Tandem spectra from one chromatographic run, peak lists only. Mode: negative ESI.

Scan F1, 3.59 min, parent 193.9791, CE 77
70.9461; 100 / 87.9727; 30 / 97.0407; 9

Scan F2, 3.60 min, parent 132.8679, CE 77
132.8680; 100 / 115.0039; 1

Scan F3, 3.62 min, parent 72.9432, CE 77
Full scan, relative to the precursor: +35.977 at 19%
72.9432; 100 / 44.9983; 27 / 58.0131; 6 / 46.4480; 5

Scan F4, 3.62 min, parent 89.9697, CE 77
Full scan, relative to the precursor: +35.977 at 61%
44.0223; 100 / 72.9433; 84

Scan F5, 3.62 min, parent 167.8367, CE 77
132.8680; 100 / 167.8364; 18 / 97.9818; 3 / 66.0099; 2 / 48.9069; 2 / 96.9133; 2 / 43.9765; 2 / 131.8679; 2

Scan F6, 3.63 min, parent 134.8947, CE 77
134.8947; 100 / 99.9258; 14 / 92.0255; 3 / 66.0098; 1 / 108.0397; 1

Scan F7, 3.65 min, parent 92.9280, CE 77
92.9281; 100 / 65.0145; 4 / 44.0205; 3 / 64.0141; 3

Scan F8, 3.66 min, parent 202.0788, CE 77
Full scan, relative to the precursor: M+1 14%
159.1222; 100 / 131.0910; 55 / 130.0875; 45 / 71.0141; 24

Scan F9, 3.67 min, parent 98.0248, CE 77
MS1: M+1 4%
98.0248; 100 / 41.9985; 1

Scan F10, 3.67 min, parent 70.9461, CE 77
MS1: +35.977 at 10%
70.9461; 100 / 41.0033; 14 / 53.2351; 4 / 50.7475; 3

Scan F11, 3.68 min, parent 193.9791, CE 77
70.9461; 100 / 87.9726; 38 / 130.9934; 5 / 57.0040; 5 / 74.9096; 5 / 48.0242; 5 / 85.0407; 5 / 78.0889; 5 /
101.8902; 5

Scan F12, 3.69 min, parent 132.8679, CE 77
132.8680; 100 / 71.0139; 1 / 115.0037; 1

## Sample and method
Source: Mus musculus
Mass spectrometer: Thermo orbitrap exploris 240
Genotype: control (empty vector)
Treatment: unlabeled BCAA
Material: differentiated brown adipocytes
Sample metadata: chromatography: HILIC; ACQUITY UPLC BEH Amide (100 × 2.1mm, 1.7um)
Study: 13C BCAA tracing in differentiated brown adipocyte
